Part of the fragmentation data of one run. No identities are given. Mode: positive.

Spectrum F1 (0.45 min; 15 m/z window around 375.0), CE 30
[51.9407,46.4];
[208.8830,51.7];
[224.9269,37.8];
[226.8928,93.9];
[258.9017,39.1];
[274.8932,41.2];
[282.8836,58.2];
[314.8676,63.9];
[352.8475,100.0];
[352.9259,38.5]

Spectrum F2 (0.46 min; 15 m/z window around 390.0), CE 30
[51.9407,15.8];
[69.0341,16.5];
[71.0862,16.8];
[132.9583,18.3];
[149.0232,87.5];
[225.0052,32.2];
[242.9715,100.0];
[244.9700,34.9];
[267.0163,37.7];
[359.0635,33.6]

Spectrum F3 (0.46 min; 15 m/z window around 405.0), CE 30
[51.9407,64.3];
[69.0342,54.6];
[72.9377,38.9];
[173.9854,70.5];
[174.0091,47.6];
[208.8829,71.2];
[226.8936,100.0];
[308.8092,50.6];
[308.9823,40.4];
[336.8045,47.4]

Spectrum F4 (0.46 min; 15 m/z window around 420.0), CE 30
[57.0707,30.4];
[69.0341,19.2];
[71.0862,90.3];
[85.1017,61.4];
[149.0232,100.0];
[225.0066,18.2];
[242.9720,86.0];
[244.9680,28.4];
[267.0164,20.3];
[270.9658,49.3]

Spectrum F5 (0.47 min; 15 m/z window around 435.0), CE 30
[69.0343,51.0];
[71.0861,29.2];
[201.9829,100.0];
[203.9809,42.1];
[225.0053,29.2];
[225.8873,35.8];
[274.9077,39.0];
[302.9044,36.9];
[308.0429,36.3];
[372.9446,28.5]

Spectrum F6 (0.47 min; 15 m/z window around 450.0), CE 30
[69.0341,50.7];
[149.0232,61.7];
[201.9832,48.8];
[212.0115,100.0];
[215.9957,44.1];
[226.8932,38.3];
[246.8989,44.0];
[270.9668,69.8];
[412.9839,74.6];
[448.9599,75.1]

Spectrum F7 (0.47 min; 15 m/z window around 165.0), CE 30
[55.9352,43.5];
[72.9378,65.8];
[90.9481,100.0];
[108.9585,38.0];
[123.9454,63.3];
[130.9813,35.7];
[132.9585,77.3];
[138.0548,38.9];
[150.9688,37.0];
[159.0128,42.4]

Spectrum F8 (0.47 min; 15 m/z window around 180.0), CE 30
[51.9407,31.5];
[90.9481,34.9];
[102.9483,30.2];
[119.9510,29.6];
[132.9585,86.5];
[138.0548,100.0];
[144.0654,39.2];
[154.9073,33.7];
[163.9770,40.9];
[177.9563,44.1]

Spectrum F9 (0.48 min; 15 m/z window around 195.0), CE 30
[72.9377,29.4];
[84.0813,85.2];
[90.9481,39.4];
[110.0715,38.2];
[129.1022,51.9];
[132.9584,55.0];
[163.9768,35.7];
[164.9844,100.0];
[177.9563,56.3];
[184.9692,26.3]

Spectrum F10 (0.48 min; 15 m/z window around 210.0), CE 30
[72.9378,19.3];
[84.0449,29.4];
[90.9481,19.3];
[126.0550,48.8];
[132.9583,35.6];
[138.0548,100.0];
[144.0654,28.2];
[150.9688,16.5];
[173.9847,29.2];
[196.9330,23.8]

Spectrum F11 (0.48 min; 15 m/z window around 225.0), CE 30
[84.0449,39.6];
[104.1072,49.7];
[110.0714,19.7];
[121.0077,25.3];
[130.0498,87.4];
[147.0763,100.0];
[149.0024,56.9];
[175.0178,22.2];
[201.0862,19.2];
[224.9270,83.5]

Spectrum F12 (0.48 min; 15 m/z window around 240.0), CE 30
[98.9740,16.6];
[118.0848,14.9];
[120.0099,21.2];
[132.9582,18.5];
[151.9833,26.0];
[168.9349,14.6];
[208.8829,27.6];
[224.8984,13.1];
[224.9270,27.8];
[226.8933,100.0]

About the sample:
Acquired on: Thermo Q Exactive Orbitrap
Method: positive ion mode, C18 reversed phase
Run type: standard
Material: small molecule standard mixes
Sample: sample source: standards (STD); chromatography: Reversed phase; Thermo Hypersil GOLD aQ C18 (100 x 2.1mm,1.9um); pulldowngroup: standards
Study: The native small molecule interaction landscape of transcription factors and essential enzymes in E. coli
